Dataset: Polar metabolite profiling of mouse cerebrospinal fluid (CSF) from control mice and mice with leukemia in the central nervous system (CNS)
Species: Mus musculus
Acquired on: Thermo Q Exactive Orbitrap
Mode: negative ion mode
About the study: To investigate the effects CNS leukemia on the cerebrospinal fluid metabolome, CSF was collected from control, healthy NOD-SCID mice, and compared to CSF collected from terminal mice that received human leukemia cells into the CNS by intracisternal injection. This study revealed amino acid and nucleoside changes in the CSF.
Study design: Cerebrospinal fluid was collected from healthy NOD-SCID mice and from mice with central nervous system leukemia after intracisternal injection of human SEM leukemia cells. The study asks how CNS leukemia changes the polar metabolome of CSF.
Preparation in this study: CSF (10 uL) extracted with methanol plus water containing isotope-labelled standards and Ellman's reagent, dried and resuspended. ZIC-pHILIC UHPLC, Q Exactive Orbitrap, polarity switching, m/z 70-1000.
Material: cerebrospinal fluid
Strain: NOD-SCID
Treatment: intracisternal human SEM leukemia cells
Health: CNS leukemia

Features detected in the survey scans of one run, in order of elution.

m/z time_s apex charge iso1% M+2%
138.020 173 5.3e6 - - -
468.954 173 1.3e6 - - -
449.970 173 1.2e6 1 20 -
261.937 173 1.2e6 - - -
124.003 173 7.9e5 - - -
139.007 173 6.8e5 - - -
126.012 173 6.7e5 - - -
224.986 173 6.1e5 - - -
289.057 173 5.3e5 - - -
240.052 173 5.3e5 - - -
120.067 174 1.7e6 - - -
80.965 174 1.6e6 - - -
166.054 174 1.1e6 - - -
413.943 174 8.3e5 - - -
144.030 174 6.6e5 - - -
84.009 174 5.8e5 - - -
174.997 174 5.8e5 - - -
165.056 174 5.3e5 - - -
193.062 176 1.0e6 - - -
549.951 176 9.2e5 - - -
133.995 176 8.3e5 - - -
101.061 176 6.4e5 - - -
161.989 177 4.7e6 - - -
224.978 177 3.5e6 - - -
115.040 177 1.9e6 - - -
310.003 177 1.7e6 - - -
120.009 177 1.2e6 - - -
98.025 177 1.1e6 - - -
163.051 177 1.1e6 - - -
151.998 177 1.0e6 - - -
101.044 177 6.2e5 - - -
213.040 177 5.3e5 - - -
72.009 177 4.9e5 - - -
72.045 177 4.7e5 - - -
483.036 179 6.4e5 - - -
223.985 179 6.1e6 - - -
138.020 179 5.9e6 - - -
125.036 179 3.6e6 - - -
141.019 179 2.9e6 - - -
223.036 179 2.1e6 - - -
364.062 179 2.0e6 - - -
209.009 179 1.6e6 - - -
116.035 179 1.4e6 - - -
143.035 179 1.4e6 - - -
178.984 179 1.3e6 - - -
87.009 179 1.3e6 - - -
188.987 179 1.2e6 - - -
179.989 179 1.1e6 - - -
136.040 179 8.9e5 - - -
335.041 179 7.7e5 - - -
186.041 179 5.6e5 - - -
124.060 179 5.1e5 - - -
123.056 181 5.7e6 - - -
229.035 181 9.8e5 - - -
265.035 181 6.8e5 - - -
99.009 182 4.9e6 - - -
241.036 182 2.2e6 1 12 -
348.978 182 1.3e6 - - -
465.073 182 1.2e6 1 19 -
408.005 182 7.4e5 - - -
453.025 182 7.3e5 1 11 -
148.988 182 6.9e5 - - -
239.020 182 6.2e5 - - -
232.988 182 5.6e5 - - -
212.057 182 4.7e5 - - -
241.083 183 2.4e6 - - -
166.051 184 1.2e6 - - -
194.046 184 1.2e6 - - -
165.997 184 1.1e6 - - -
370.973 184 9.8e5 - - -
88.004 184 8.3e5 - - -
123.010 184 8.3e5 - - -
149.994 184 8.2e5 - - -
346.981 184 7.7e5 1 25 -
270.062 184 5.7e5 - - -
225.052 184 5.6e5 - - -
407.002 185 4.4e6 - - -
209.057 185 4.0e6 1 9 -
136.994 185 2.2e6 - - -
742.956 185 1.6e6 1 35 -
366.970 185 1.5e6 - - -
563.020 185 9.1e5 - - -
165.019 185 8.9e5 - - -
287.041 185 8.0e5 - - -
211.025 185 7.4e5 - - -
442.933 185 6.7e5 1 8 21
138.002 185 6.4e5 - - -
447.004 185 5.0e5 - - -
424.959 185 4.8e5 - - -
123.902 187 1.9e6 - - -
339.029 187 1.9e6 1 16 -
397.948 187 1.8e6 - - -
139.051 187 1.6e6 - - -
223.799 187 1.1e6 - - -
315.036 187 1.1e6 - - -
449.012 187 9.5e5 - - -
212.835 187 9.3e5 - - -
399.058 187 5.4e5 - - -
408.997 187 5.4e5 - - -
153.031 187 4.9e5 - - -
297.026 187 4.7e5 - - -
535.078 189 5.5e5 - - -
157.014 189 4.7e5 - - -
257.982 190 1.8e6 - - -
198.990 190 2.3e6 - - -
415.007 190 1.4e6 - - -
110.025 190 1.1e6 - - -
307.067 190 6.8e5 1 27 4
214.833 192 9.4e5 - - -
155.000 192 7.7e5 - - -
125.900 192 7.1e5 - - -
128.035 193 4.0e6 - - -
533.992 193 3.3e6 1 22 -
253.047 193 2.6e6 - - -
199.983 193 1.6e6 - - -
122.033 193 1.0e6 - - -
221.801 193 9.2e5 - - -
396.999 193 6.8e5 - - -
225.796 193 6.1e5 - - -
371.017 193 6.0e5 - - -
251.067 193 5.8e5 - - -
295.885 193 5.3e5 - - -
105.936 193 4.8e5 - - -
154.015 195 2.0e6 - - -
195.041 195 1.3e6 - - -
178.985 195 1.2e6 - - -
154.051 195 7.8e5 - - -
255.051 195 6.6e5 - - -
142.051 195 5.0e5 - - -
491.885 196 7.3e5 - - -
198.041 197 2.5e6 - - -
259.046 197 2.1e6 - - -
124.040 197 1.1e6 - - -
131.035 197 6.9e5 - - -
213.004 198 1.7e6 - - -
182.046 198 9.3e5 - - -
125.024 198 8.0e5 - - -
179.056 198 7.2e5 - - -
169.014 198 6.9e5 - - -
196.062 198 5.0e5 - - -
393.990 199 6.5e5 - - -
490.882 200 3.6e6 - - -
171.030 200 1.5e6 - - -
492.877 200 9.6e5 - - -
454.057 200 4.7e5 - - -
245.067 201 5.9e5 - - -
113.036 201 4.3e6 - - -
199.025 201 1.2e6 - - -
179.000 201 8.7e5 - - -
163.113 201 5.4e5 - - -
170.046 201 5.2e5 - - -
189.041 201 4.9e5 - - -
257.030 203 2.6e6 1 10 -
75.009 203 1.2e6 - - -
136.033 203 1.1e6 - - -
413.031 203 1.0e6 - - -
428.041 203 5.5e5 - - -
99.009 204 4.3e6 - - -
223.025 204 3.0e6 - - -
383.966 204 9.2e5 - - -
167.035 204 7.6e5 - - -
290.979 204 5.4e5 - - -
369.047 204 5.2e5 - - -
161.009 206 5.5e6 1 7 -
73.030 206 1.1e6 - - -
462.900 206 9.1e5 - - -
228.013 206 8.0e5 - - -
168.002 206 7.2e5 - - -
177.997 206 6.7e5 - - -
221.022 206 6.3e5 - - -
202.036 206 5.4e5 - - -
378.989 206 5.2e5 - - -
173.018 206 4.8e5 - - -
225.040 207 1.0e6 - - -
392.987 208 4.4e6 - - -
71.014 208 2.0e6 - - -
382.974 208 1.6e6 - - -
196.007 208 5.3e5 - - -
305.069 208 5.0e5 - - -
139.004 208 4.9e5 - - -
886.858 209 9.4e5 - - -
448.919 209 7.2e5 - - -
215.056 209 7.1e5 - - -
553.940 209 5.9e5 - - -
133.014 209 5.2e5 - - -
219.176 209 5.1e5 - - -
552.936 211 2.9e6 - - -
461.908 211 2.3e6 - - -
101.024 211 1.4e6 - - -
228.052 211 1.4e6 - - -
367.971 211 1.2e6 - - -
584.909 211 1.0e6 - - -
168.966 211 8.3e5 - - -
149.994 211 8.1e5 - - -
126.987 211 5.6e5 - - -
876.868 211 5.5e5 - - -
458.943 211 5.3e5 - - -
151.001 211 4.9e5 - - -
187.025 211 4.8e5 - - -
275.041 212 4.1e6 1 16 -
123.056 212 5.5e6 - - -
107.991 212 5.2e6 - - -
170.010 212 4.1e6 - - -
151.963 212 1.2e6 - - -
155.035 212 7.8e5 - - -
854.888 214 3.0e6 - - -
348.981 214 1.0e6 - - -
126.020 214 7.8e5 - - -
168.030 214 7.4e5 - - -
216.933 214 6.7e5 - - -
108.975 214 6.0e5 - - -
76.970 214 5.5e5 - - -
427.176 214 5.5e5 - - -
400.949 215 5.1e5 - - -
153.993 216 3.6e6 - - -
411.964 216 3.0e6 - - -
412.956 216 2.3e6 1 12 -
385.042 216 1.6e6 - - -
319.970 216 1.5e6 - - -
153.007 216 1.4e6 - - -
856.884 216 1.3e6 - - -
855.890 216 1.2e6 - - -
183.066 216 1.1e6 - - -
133.041 216 8.7e5 - - -
414.920 216 8.6e5 - - -
106.736 216 7.9e5 - - -
227.068 216 7.1e5 - - -
554.933 216 5.5e5 - - -
187.960 216 5.5e5 - - -
113.960 216 5.0e5 - - -
289.029 216 4.9e5 - - -
231.051 216 4.8e5 - - -
223.980 216 4.7e5 - - -
147.030 217 3.3e6 - - -
522.959 217 2.1e6 1 35 -
260.923 217 1.0e6 - - -
426.704 217 6.0e5 - - -
148.062 217 5.1e5 - - -
149.993 217 5.1e5 - - -
426.985 217 4.9e5 - - -
295.964 217 4.8e5 - - -
426.968 219 3.3e6 - - -
426.914 219 2.8e6 - - -
123.008 219 1.7e6 - - -
153.988 219 7.9e5 - - -
169.008 219 7.5e5 - - -
394.924 219 6.3e5 - - -
92.014 219 5.9e5 - - -
322.989 219 5.7e5 - - -
153.067 220 5.6e6 - - -
293.968 220 3.1e6 - - -
430.928 220 2.4e6 - - -
274.985 220 1.2e6 - - -
844.896 220 9.9e5 - - -
169.062 220 6.4e5 - - -
231.955 220 6.1e5 - - -
241.036 220 4.8e5 - - -
111.056 222 3.1e6 - - -
142.963 222 3.1e6 - - -
426.962 222 2.5e6 - - -
105.022 222 6.6e5 - - -
123.009 224 2.4e6 - - -
151.981 224 2.3e6 - - -
124.060 224 6.9e5 - - -
293.953 224 5.4e5 - - -
91.700 224 5.3e5 - - -
152.971 225 2.0e6 - - -
112.012 225 1.5e6 - - -
155.976 225 7.8e5 - - -
308.960 225 7.4e5 - - -
231.955 225 6.2e5 - - -
267.032 227 1.9e6 - - -
131.024 227 1.9e6 - - -
229.954 227 1.4e6 - - -
154.996 227 1.2e6 - - -
155.963 227 1.2e6 - - -
87.009 228 3.0e6 - - -
83.014 228 2.1e6 - - -
394.760 228 1.7e6 - - -
102.028 228 1.6e6 - - -
183.078 228 1.3e6 - - -
190.970 228 1.1e6 - - -
302.967 228 9.0e5 - - -
256.974 228 8.8e5 - - -
294.961 230 4.0e6 - - -
212.965 230 3.9e6 - - -
291.957 230 3.6e6 - - -
340.954 230 2.8e6 - - -
170.958 230 2.4e6 - - -
395.942 230 1.5e6 - - -
395.055 230 7.9e5 - - -
532.977 230 7.0e5 - - -
281.078 230 5.5e5 - - -
289.954 231 3.9e6 - - -
394.754 231 2.7e6 - - -
257.872 231 1.6e6 - - -
128.964 231 1.4e6 - - -
155.976 231 1.1e6 - - -
87.996 231 1.1e6 - - -
258.094 231 9.3e5 - - -
824.911 233 4.9e6 - - -
618.957 233 4.6e6 - - -
127.004 233 2.6e6 - - -
395.170 233 2.5e6 - - -
394.909 233 1.1e6 - - -
395.044 233 1.0e6 - - -
202.987 233 9.4e5 - - -
302.014 233 8.0e5 - - -
395.996 235 2.2e6 - - -
257.959 235 2.0e6 - - -
156.966 235 1.7e6 - - -
261.959 235 1.7e6 - - -
155.967 236 3.3e6 - - -
255.063 236 1.5e6 - - -
167.005 236 1.2e6 - - -
620.953 236 8.1e5 - - -
145.014 238 2.8e6 - - -
384.944 238 2.1e6 - - -
395.941 238 2.0e6 - - -
229.993 238 1.8e6 - - -
394.916 238 1.7e6 - - -
174.002 238 1.4e6 - - -
156.001 238 1.1e6 - - -
395.023 238 1.1e6 - - -
226.009 238 7.4e5 - - -
823.917 239 5.2e6 - - -
80.965 239 1.2e6 - - -
91.700 239 1.0e6 - - -
230.947 241 2.7e6 - - -
228.008 241 1.7e6 - - -
103.040 243 1.8e6 - - -
230.995 243 1.6e6 - - -
114.968 243 1.6e6 - - -
185.961 243 1.6e6 - - -
322.990 243 1.3e6 - - -
259.963 243 1.1e6 - - -
302.015 243 7.9e5 - - -
395.757 244 4.7e5 - - -
82.996 244 2.7e6 - - -
310.977 244 1.6e6 - - -
120.067 244 1.3e6 - - -
261.989 244 1.3e6 - - -
395.175 246 4.1e6 - - -
156.959 246 3.5e6 - - -
257.869 246 2.8e6 - - -
214.987 246 2.4e6 - - -
226.009 246 1.9e6 - - -
619.959 246 1.6e6 - - -
275.014 246 9.5e5 - - -
154.003 247 2.6e6 - - -
111.994 247 2.3e6 - - -
174.002 247 2.1e6 - - -
214.995 249 2.1e6 - - -
201.021 249 2.1e6 - - -
180.988 249 1.5e6 - - -
305.979 249 1.3e6 - - -
257.873 250 3.4e6 - - -
394.758 250 3.2e6 - - -
262.983 250 3.0e6 - - -
105.022 250 1.7e6 - - -
145.014 252 3.0e6 - - -
256.974 252 2.4e6 - - -
430.928 252 1.0e6 - - -
394.751 254 3.8e6 - - -
258.090 254 3.2e6 - - -
395.169 254 2.9e6 - - -
348.012 254 2.3e6 - - -
395.183 254 1.9e6 - - -
278.998 254 1.4e6 - - -
306.842 254 9.1e5 - - -
229.016 255 2.5e6 - - -
154.994 255 2.2e6 - - -
243.985 255 1.7e6 - - -
258.093 257 4.2e6 - - -
795.940 257 3.3e6 - - -
138.002 257 2.7e6 - - -
123.009 257 2.2e6 - - -
91.700 258 1.5e6 - - -
105.022 258 1.5e6 - - -
111.994 260 3.8e6 - - -
177.979 260 3.2e6 - - -
155.967 260 2.0e6 - - -
229.016 260 2.0e6 - - -
233.977 260 1.5e6 - - -
303.966 261 5.2e5 - - -
394.757 262 4.5e6 - - -
154.996 262 4.5e6 - - -
181.992 262 3.8e6 - - -
201.021 262 3.6e6 - - -
257.959 262 3.6e6 - - -
395.180 262 3.5e6 - - -
416.947 262 2.2e6 - - -
228.008 262 1.6e6 - - -
202.987 262 1.6e6 - - -
399.960 262 1.2e6 - - -
257.956 263 2.4e6 - - -
241.975 263 1.4e6 - - -
139.023 265 2.0e6 - - -
184.023 265 1.8e6 - - -
348.012 265 1.7e6 - - -
